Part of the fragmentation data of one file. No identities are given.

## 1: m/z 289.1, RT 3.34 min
#Ion m/z, Relative %
147.0, 100
131.0, 59
103.0, 50
220.2, 45
119.0, 40
217.7, 34
194.8, 30
104.3, 26
114.9, 26

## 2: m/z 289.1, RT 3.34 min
#Ion m/z, Relative %
175.0, 100
289.1, 67
147.0, 58
220.2, 34
159.0, 33
131.0, 30
289.2, 22
134.2, 16
133.8, 16
51.6, 15
62.3, 15
240.7, 14
72.9, 13
88.5, 13

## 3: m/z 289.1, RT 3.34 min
#Ion m/z, Relative %
131.0, 100
147.0, 87
220.2, 26
107.0, 17
217.1, 15
83.6, 15
144.5, 14

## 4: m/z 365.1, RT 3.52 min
#Ion m/z, Relative %
135.0, 100
134.0, 57
220.2, 23
265.7, 15
216.6, 15
59.1, 15
204.9, 14
203.0, 14
85.1, 14
138.2, 13

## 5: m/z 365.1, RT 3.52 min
#Ion m/z, Relative %
107.0, 100
135.0, 63
220.2, 61
134.0, 59
81.5, 56
128.2, 54
111.4, 53
126.1, 50
73.3, 47

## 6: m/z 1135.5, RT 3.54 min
#Ion m/z, Relative %
216.6, 100
85.0, 63
216.6, 52
138.9, 46
87.0, 45
159.1, 44
399.2, 41
567.3, 41
164.6, 39
193.7, 38
176.1, 38

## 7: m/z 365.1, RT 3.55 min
#Ion m/z, Relative %
220.2, 100
258.2, 82
63.1, 77
80.8, 72
56.4, 71
80.9, 69
99.9, 68
52.3, 67

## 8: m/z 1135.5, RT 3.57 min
#Ion m/z, Relative %
220.2, 100
87.0, 65
110.0, 55
589.8, 53
80.7, 50
226.9, 50
124.5, 46

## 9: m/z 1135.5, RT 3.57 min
#Ion m/z, Relative %
101.0, 100
87.0, 43
220.2, 42
143.0, 38
115.0, 29
85.0, 28
385.5, 27
429.8, 25
115.4, 24
96.4, 24
855.8, 24
357.1, 23
727.8, 23
326.8, 22

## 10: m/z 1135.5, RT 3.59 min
#Ion m/z, Relative %
220.2, 100
250.8, 63
87.0, 60
630.8, 55
191.5, 51
644.5, 50
244.5, 47

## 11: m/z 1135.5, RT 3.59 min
#Ion m/z, Relative %
101.0, 100
304.3, 77
163.1, 34
143.0, 29
737.9, 23
476.7, 23
745.6, 22
1012.7, 21
309.0, 20
277.1, 19
334.3, 19
205.1, 18
154.3, 18
123.6, 18

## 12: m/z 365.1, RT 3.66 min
#Ion m/z, Relative %
107.0, 100
135.0, 99
134.0, 80
160.0, 27
133.0, 18
91.0, 16
226.7, 16
132.1, 16
277.8, 16
82.8, 15
161.1, 15
78.1, 14
51.1, 13

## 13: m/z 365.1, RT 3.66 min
#Ion m/z, Relative %
135.0, 100
193.0, 28
216.5, 10
134.0, 10
216.6, 5
107.0, 4

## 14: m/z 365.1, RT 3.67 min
#Ion m/z, Relative %
135.0, 100
134.0, 24
107.0, 19
193.0, 6

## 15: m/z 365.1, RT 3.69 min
#Ion m/z, Relative %
135.0, 100
193.0, 28
134.0, 13
107.0, 9
149.1, 5
216.5, 5
178.0, 4

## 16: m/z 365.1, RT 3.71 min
#Ion m/z, Relative %
107.0, 100
135.0, 89
134.0, 61
106.0, 25
160.0, 25
133.0, 15
123.0, 11
132.0, 11
93.0, 5
117.0, 4
220.2, 4
175.0, 3

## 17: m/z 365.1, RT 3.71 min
#Ion m/z, Relative %
135.0, 100
193.0, 25
134.0, 11
107.0, 6
149.1, 4
178.0, 4
216.5, 4

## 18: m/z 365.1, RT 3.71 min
#Ion m/z, Relative %
135.0, 100
134.0, 28
107.0, 24
193.0, 10
178.0, 8
175.0, 4
106.0, 4
149.1, 4

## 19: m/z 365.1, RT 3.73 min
#Ion m/z, Relative %
135.0, 100
193.0, 29
134.0, 11
107.0, 7
149.1, 5
178.0, 4

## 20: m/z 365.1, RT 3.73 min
#Ion m/z, Relative %
135.0, 100
134.0, 29
107.0, 23
193.0, 7
149.1, 3

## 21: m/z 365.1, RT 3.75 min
#Ion m/z, Relative %
135.0, 100
193.0, 28
134.0, 13
216.6, 12
149.1, 4

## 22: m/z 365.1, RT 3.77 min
#Ion m/z, Relative %
135.0, 100
193.1, 25
216.5, 15
134.0, 11
107.0, 4
178.0, 4
304.3, 4
149.1, 3
136.0, 3

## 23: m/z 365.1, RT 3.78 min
#Ion m/z, Relative %
135.0, 100
134.0, 27
107.0, 25
178.0, 7
220.2, 7
149.1, 5
129.3, 5
94.1, 5
111.9, 5
271.2, 5
51.3, 4
53.5, 4
77.8, 4
105.7, 4

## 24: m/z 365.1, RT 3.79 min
#Ion m/z, Relative %
135.0, 100
193.0, 20
216.5, 9
134.0, 9
216.6, 7
77.8, 6
100.3, 5
56.5, 5
161.0, 5
199.5, 4
142.1, 4
275.8, 4
344.1, 4

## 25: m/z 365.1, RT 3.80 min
#Ion m/z, Relative %
135.0, 100
107.0, 76
134.0, 41
220.2, 26
171.6, 21
84.5, 19
110.5, 18
54.2, 18

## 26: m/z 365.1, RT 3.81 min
#Ion m/z, Relative %
135.0, 100
134.0, 28
107.0, 12
220.2, 12
302.8, 9
222.4, 8
89.1, 8
100.1, 8
196.5, 7

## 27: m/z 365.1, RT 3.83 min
#Ion m/z, Relative %
135.0, 100
193.0, 29
216.6, 29
134.0, 9
251.5, 8
216.5, 8
64.5, 7
80.9, 7

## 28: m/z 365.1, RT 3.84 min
#Ion m/z, Relative %
107.0, 100
135.0, 54
91.6, 51
126.9, 47
149.2, 47
123.0, 45
54.6, 42

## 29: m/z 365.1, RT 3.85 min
#Ion m/z, Relative %
135.0, 100
216.6, 31
216.5, 27
193.0, 15
77.1, 10
57.4, 10
52.7, 9
55.6, 9
58.5, 8

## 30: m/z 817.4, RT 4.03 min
#Ion m/z, Relative %
220.2, 100
115.4, 62
556.2, 61
327.2, 58
72.8, 52
60.3, 50
101.4, 47
80.6, 46
